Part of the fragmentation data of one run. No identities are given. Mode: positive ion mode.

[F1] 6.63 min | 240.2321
BEGIN PEAKS
97.067 <489>,
97.073 <479>,
105.046 <776>,
109.008 <330>,
110.906 <542>,
115.051 <521>,
118.932 <542>,
120.022 <511>,
165.050 <479>,
166.046 <1000>,
175.045 <830>,
177.084 <660>,
193.048 <734>,
204.081 <617>,
225.054 <670>
END PEAKS

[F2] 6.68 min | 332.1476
BEGIN PEAKS
119.022 <830>,
130.955 <284>,
144.990 <398>,
175.079 <841>,
178.787 <318>,
199.059 <773>,
199.122 <716>,
209.121 <648>,
209.994 <716>,
220.193 <409>,
225.121 <591>,
238.081 <318>,
298.258 <557>,
299.114 <1000>
END PEAKS

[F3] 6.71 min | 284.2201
BEGIN PEAKS
116.061 <954>,
144.967 <1000>
END PEAKS

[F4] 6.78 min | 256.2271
BEGIN PEAKS
98.052 <216>,
98.058 <581>,
98.064 <676>,
98.071 <365>,
98.077 <149>,
99.054 <162>,
99.061 <324>,
99.067 <324>,
99.073 <162>,
112.962 <1000>,
114.983 <554>,
192.087 <541>,
195.056 <595>,
197.173 <811>
END PEAKS

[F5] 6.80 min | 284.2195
BEGIN PEAKS
95.081 <175>,
95.087 <562>,
95.093 <837>,
95.100 <625>,
95.106 <250>,
114.072 <763>,
116.075 <763>,
138.989 <650>,
182.175 <262>,
184.005 <462>,
191.058 <688>,
194.099 <1000>,
201.053 <725>,
226.247 <288>
END PEAKS

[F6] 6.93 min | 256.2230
BEGIN PEAKS
114.983 <727>,
133.100 <818>,
147.063 <870>,
168.115 <559>,
185.084 <831>,
189.980 <273>,
194.117 <1000>,
195.118 <818>,
206.867 <273>,
208.194 <805>
END PEAKS

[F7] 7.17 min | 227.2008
BEGIN PEAKS
102.948 <869>,
104.935 <1000>,
156.125 <342>
END PEAKS

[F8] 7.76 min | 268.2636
BEGIN PEAKS
128.071 <338>,
144.051 <676>,
146.040 <1000>,
160.874 <591>
END PEAKS

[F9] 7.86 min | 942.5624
BEGIN PEAKS
110.072 <544>,
323.219 <610>,
328.182 <561>,
467.277 <634>,
492.753 <577>,
492.767 <617>,
498.565 <569>,
498.579 <593>,
514.286 <707>,
514.300 <610>,
581.280 <544>,
609.389 <642>,
609.405 <1000>,
609.421 <813>,
609.436 <585>,
609.452 <675>,
609.468 <748>,
609.483 <577>,
613.378 <731>,
728.359 <544>,
735.180 <715>,
937.490 <553>
END PEAKS

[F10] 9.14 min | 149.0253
BEGIN PEAKS
110.819 <1000>
END PEAKS

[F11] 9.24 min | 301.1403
BEGIN PEAKS
109.107 <986>,
168.066 <479>,
231.251 <137>,
253.099 <767>,
265.028 <1000>
END PEAKS

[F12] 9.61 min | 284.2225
BEGIN PEAKS
98.064 <125>,
178.125 <708>,
213.181 <653>,
227.203 <1000>
END PEAKS

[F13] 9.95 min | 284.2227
BEGIN PEAKS
97.086 <276>,
97.092 <579>,
97.098 <566>,
97.104 <250>,
97.111 <118>,
97.117 <79>,
106.084 <697>,
135.027 <1000>,
268.336 <158>
END PEAKS

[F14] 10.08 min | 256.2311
BEGIN PEAKS
129.086 <642>,
154.084 <1000>
END PEAKS

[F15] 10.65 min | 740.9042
BEGIN PEAKS
100.113 <673>,
100.119 <768>,
100.125 <512>,
101.075 <493>,
210.151 <460>,
214.165 <474>,
214.175 <555>,
256.210 <512>,
256.220 <692>,
256.231 <915>,
256.241 <1000>,
256.251 <716>,
468.747 <545>,
500.197 <517>,
500.211 <441>,
547.248 <692>,
547.263 <588>,
553.760 <597>,
553.775 <493>,
609.358 <521>,
609.374 <573>,
609.389 <450>
END PEAKS

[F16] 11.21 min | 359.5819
BEGIN PEAKS
95.081 <548>,
95.087 <821>,
95.093 <631>,
97.098 <607>,
97.104 <536>,
121.103 <428>,
164.984 <512>,
173.017 <595>,
174.986 <667>,
182.217 <322>,
221.203 <369>,
223.001 <702>,
258.237 <488>,
279.074 <524>,
331.169 <643>,
347.974 <1000>,
354.162 <333>,
354.258 <381>
END PEAKS

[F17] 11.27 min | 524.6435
BEGIN PEAKS
95.087 <657>,
95.093 <1000>,
95.100 <768>,
116.020 <565>,
116.027 <737>,
116.034 <515>,
123.103 <596>,
222.972 <879>,
222.982 <929>,
222.991 <535>,
233.051 <535>,
233.061 <576>,
257.208 <565>,
290.932 <596>,
331.204 <545>,
331.215 <697>,
405.208 <556>,
405.220 <626>,
406.231 <535>,
407.192 <697>,
407.205 <556>,
407.243 <525>
END PEAKS

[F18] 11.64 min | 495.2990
BEGIN PEAKS
155.024 <678>,
166.932 <862>,
185.006 <655>,
186.998 <655>,
198.048 <747>,
198.057 <689>,
209.093 <782>,
214.007 <759>,
227.002 <793>,
227.012 <1000>,
227.021 <678>,
257.095 <816>,
257.106 <828>,
259.024 <712>,
259.054 <678>,
285.123 <701>,
296.156 <701>,
351.192 <747>,
351.204 <667>,
355.179 <678>,
493.275 <667>,
493.416 <747>
END PEAKS

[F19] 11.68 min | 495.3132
BEGIN PEAKS
102.099 <847>,
169.047 <778>,
174.995 <764>,
183.050 <861>,
183.059 <792>,
226.084 <917>,
239.151 <792>,
249.113 <861>,
262.223 <861>,
277.136 <861>,
295.173 <958>,
295.184 <931>,
309.249 <931>,
325.175 <847>,
327.194 <819>,
327.205 <833>,
328.194 <819>,
393.241 <778>,
408.975 <1000>,
411.239 <1000>,
411.252 <833>,
429.113 <889>
END PEAKS

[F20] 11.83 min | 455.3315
BEGIN PEAKS
104.948 <550>,
186.981 <629>,
197.039 <416>,
198.987 <708>,
212.236 <1000>,
299.125 <550>,
311.139 <595>,
350.134 <404>,
366.398 <562>
END PEAKS

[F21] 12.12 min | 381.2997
BEGIN PEAKS
156.983 <269>,
173.017 <308>,
176.983 <795>,
206.000 <410>,
229.872 <244>,
328.182 <449>,
338.374 <936>,
351.776 <1000>,
362.022 <218>,
379.163 <551>
END PEAKS

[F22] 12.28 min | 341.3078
BEGIN PEAKS
97.048 <316>,
97.054 <709>,
97.061 <696>,
97.067 <367>,
101.049 <215>,
101.055 <544>,
101.062 <570>,
101.068 <304>,
109.101 <1000>,
296.320 <658>
END PEAKS

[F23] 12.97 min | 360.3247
BEGIN PEAKS
134.047 <897>,
146.002 <782>,
232.799 <141>,
279.074 <1000>,
358.226 <513>
END PEAKS

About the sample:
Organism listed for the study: Fungi
Mass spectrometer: micrOTOF
Preparation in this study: Crude extracts of fungal pure cultures analysed by UPLC-HR-ESI-MS/MS on a micrOTOF instrument.
Setting: root endosphere of plants, Europe
Method: UPLC-HR-ESI-MS/MS micrOTOF
Material: crude extract of pure culture
Project: Metabolomics-based chemotaxonomy of root endophytic fungi - UPLC-HR-ESI-MS/MS dataset
